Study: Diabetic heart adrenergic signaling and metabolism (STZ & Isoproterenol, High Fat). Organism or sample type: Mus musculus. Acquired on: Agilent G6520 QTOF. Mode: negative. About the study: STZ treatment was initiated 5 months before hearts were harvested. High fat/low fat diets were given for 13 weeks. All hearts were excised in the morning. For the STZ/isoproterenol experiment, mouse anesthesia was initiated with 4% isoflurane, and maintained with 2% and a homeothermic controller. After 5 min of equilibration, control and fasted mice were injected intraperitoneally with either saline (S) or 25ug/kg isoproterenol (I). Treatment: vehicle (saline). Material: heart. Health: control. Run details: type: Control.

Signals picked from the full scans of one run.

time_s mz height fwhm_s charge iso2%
155 820.550 1.2e3 29 - -
155 136.882 1.2e3 19 - -
155 187.121 1.1e3 8 - -
156 637.183 9.5e2 56 - -
157 263.031 1.8e3 14 - -
157 430.954 8.2e2 13 - -
157 788.496 7.9e2 9 1 -
158 258.907 1.2e3 20 - -
158 750.512 9.6e2 15 - -
158 380.958 9.4e2 15 - -
158 796.522 9.0e2 17 - -
159 848.556 2.0e3 18 - -
159 538.271 1.1e3 10 - -
159 255.076 9.2e2 12 - -
160 834.480 1.5e3 18 - -
160 289.046 1.3e3 14 - -
160 826.470 1.2e3 19 1 -
160 411.091 1.2e3 18 - -
160 116.955 1.1e3 17 - -
160 265.026 1.0e3 18 - -
160 248.959 9.9e2 55 - -
161 832.475 1.9e3 19 - -
161 302.049 1.4e3 16 - -
161 557.298 1.1e3 8 - -
161 322.975 8.0e2 16 - -
161 534.240 8.0e2 4 1 -
162 824.491 2.0e3 19 - -
162 858.496 8.7e2 33 - -
162 585.333 8.2e2 8 - -
162 606.305 8.1e2 7 - -
163 112.042 2.3e3 27 - -
163 282.024 1.7e3 28 - -
163 301.006 1.1e3 14 - -
163 191.061 8.2e2 20 - -
163 117.033 8.0e2 11 - -
164 172.947 2.0e3 81 - -
164 154.936 1.7e3 27 - -
164 833.478 1.0e3 18 - -
164 401.086 1.0e3 19 - -
164 643.531 8.0e2 56 - -
165 435.248 1.1e3 6 - -
165 330.963 8.7e2 16 - -
165 856.498 8.5e2 39 1 -
166 255.073 1.0e3 10 - -
166 256.223 9.4e2 10 - -
167 862.486 1.9e3 13 - -
167 401.081 8.5e2 16 - -
168 640.169 2.3e3 9 1 79
168 200.044 1.4e3 28 - -
169 600.196 2.7e3 15 - -
169 604.195 1.4e3 14 - -
169 289.123 1.2e3 21 - -
169 1019.572 1.0e3 19 1 -
169 641.170 8.9e2 11 - -
170 598.187 3.7e3 15 - -
170 1129.463 1.1e3 9 1 62
171 560.216 3.2e3 9 1 -
171 599.205 2.7e3 57 - -
171 329.231 2.7e3 9 - -
171 110.017 2.1e3 25 - -
171 1087.478 1.9e3 10 1 29
171 646.574 8.0e2 9 - -
172 214.036 2.2e3 14 - -
172 886.522 2.1e3 25 1 -
172 523.243 1.3e3 11 - -
173 578.228 3.5e3 12 1 -
173 606.256 2.7e3 11 1 -
173 547.241 1.8e3 13 - -
173 479.158 1.4e3 10 - -
173 326.096 8.2e2 9 - -
174 987.546 2.6e3 8 1 -
174 1047.516 2.3e3 7 - -
174 520.230 1.0e3 10 - -
174 968.460 9.7e2 8 - -
174 985.539 9.3e2 8 1 -
174 576.200 8.8e2 19 - -
174 946.481 8.6e2 5 - -
175 522.240 3.1e3 14 - -
175 504.285 3.0e3 13 - -
175 236.018 9.7e2 18 - -
175 335.208 9.7e2 8 - -
176 1001.524 3.9e3 10 1 -
176 558.215 2.8e3 17 1 -
176 140.005 2.1e3 16 - -
176 351.204 2.0e3 8 - -
176 520.239 1.3e3 14 - -
176 326.091 1.1e3 16 - -
176 484.270 9.7e2 10 - -
176 451.277 8.8e2 7 - -
177 977.526 4.2e3 9 1 -
177 253.078 3.0e3 46 - -
177 395.230 2.1e3 5 - -
177 963.551 1.1e3 8 1 -
177 505.298 1.0e3 11 - -
177 382.216 8.7e2 6 - -
177 434.248 8.2e2 12 - -
178 321.193 4.3e3 7 - -
178 981.554 2.5e3 10 1 69
178 979.541 2.3e3 11 - -
178 560.226 2.1e3 9 - -
178 937.542 1.9e3 18 - -
178 168.978 1.8e3 9 - -
178 999.519 1.3e3 13 - -
178 499.249 1.1e3 8 - -
178 1023.508 1.1e3 12 - -
178 1000.509 8.6e2 9 - -
179 506.302 4.5e3 15 1 -
179 337.188 4.3e3 7 - -
179 381.216 3.4e3 9 1 -
179 498.240 3.3e3 13 - -
179 483.289 2.0e3 8 - -
179 439.255 1.6e3 12 - -
179 953.526 1.4e3 10 1 -
179 943.578 1.4e3 9 1 76
179 518.250 9.8e2 9 - -
179 302.051 9.6e2 19 - -
180 957.556 2.8e3 10 1 -
180 425.237 2.8e3 4 - -
180 367.203 2.4e3 7 1 -
180 936.540 2.0e3 22 - -
180 458.245 1.1e3 16 - -
180 941.555 8.1e2 12 - -
181 536.226 4.2e3 16 1 -
181 959.572 3.9e3 9 1 -
181 323.173 2.6e3 8 - -
181 534.218 2.5e3 13 1 -
181 955.542 2.1e3 10 - -
181 917.564 2.0e3 10 1 26
181 411.224 1.3e3 8 - -
181 889.522 1.3e3 11 - -
181 469.264 1.1e3 8 - -
181 849.561 9.1e2 17 - -
181 724.348 8.8e2 12 - -
182 494.301 4.3e3 17 1 -
182 474.241 3.5e3 10 1 -
182 933.558 3.1e3 10 1 23
182 241.060 2.0e3 12 - -
182 494.223 2.0e3 12 - -
182 938.527 1.7e3 22 1 -
182 931.545 1.6e3 10 1 -
182 455.257 1.5e3 11 - -
182 435.191 1.2e3 10 - -
182 552.201 9.3e2 7 - -
182 905.530 9.0e2 9 - -
182 759.536 8.6e2 12 1 -
183 510.214 4.3e3 14 1 40
183 450.255 4.0e3 11 1 -
183 377.218 1.7e3 7 - -
183 554.221 1.7e3 16 - -
184 318.964 1.6e3 7 - -
184 556.269 1.2e3 12 - -
184 269.040 1.0e3 50 - -
184 146.018 9.7e2 67 - -
184 596.200 9.5e2 11 - -
184 486.271 9.2e2 13 - -
184 646.581 8.9e2 41 - -
185 397.208 3.0e3 8 1 -
185 912.505 1.9e3 14 1 -
185 441.231 1.8e3 12 - -
185 485.258 1.4e3 9 - -
185 530.279 1.1e3 32 - -
185 518.243 9.9e2 8 - -
185 511.341 8.6e2 9 - -
186 848.565 1.8e3 18 - -
186 562.283 1.2e3 11 - -
187 467.308 4.4e3 5 1 -
187 289.125 2.0e3 38 - -
188 349.189 4.4e3 9 1 -
188 223.072 1.1e3 9 - -
189 163.051 3.4e3 49 - -
189 213.112 3.2e3 27 - -
189 168.056 2.8e3 29 - -
189 509.201 8.3e2 7 - -
190 541.249 1.4e3 12 - -
190 116.958 1.1e3 17 - -
190 269.035 9.7e2 8 - -
190 1159.942 9.5e2 15 - -
190 1186.106 8.7e2 9 - -
191 289.050 1.2e3 19 - -
191 143.034 1.1e3 14 - -
192 268.968 3.5e3 8 - -
192 912.526 2.4e3 16 - -
192 289.045 1.3e3 9 - -
192 794.522 9.3e2 37 - -
193 839.484 3.3e3 8 - -
193 824.503 1.4e3 18 - -
193 176.034 1.4e3 56 - -
193 383.121 1.1e3 9 - -
193 328.169 1.1e3 9 - -
193 915.519 9.2e2 24 - -
194 251.118 2.3e3 10 - -
194 60.988 1.2e3 20 - -
195 263.104 2.1e3 32 - -
195 303.194 1.4e3 8 - -
195 913.531 1.4e3 8 - -
196 815.475 2.8e3 10 1 -
196 479.285 2.1e3 6 - -
196 914.516 1.9e3 28 - -
196 848.555 1.9e3 47 - -
196 807.564 9.7e2 6 - -
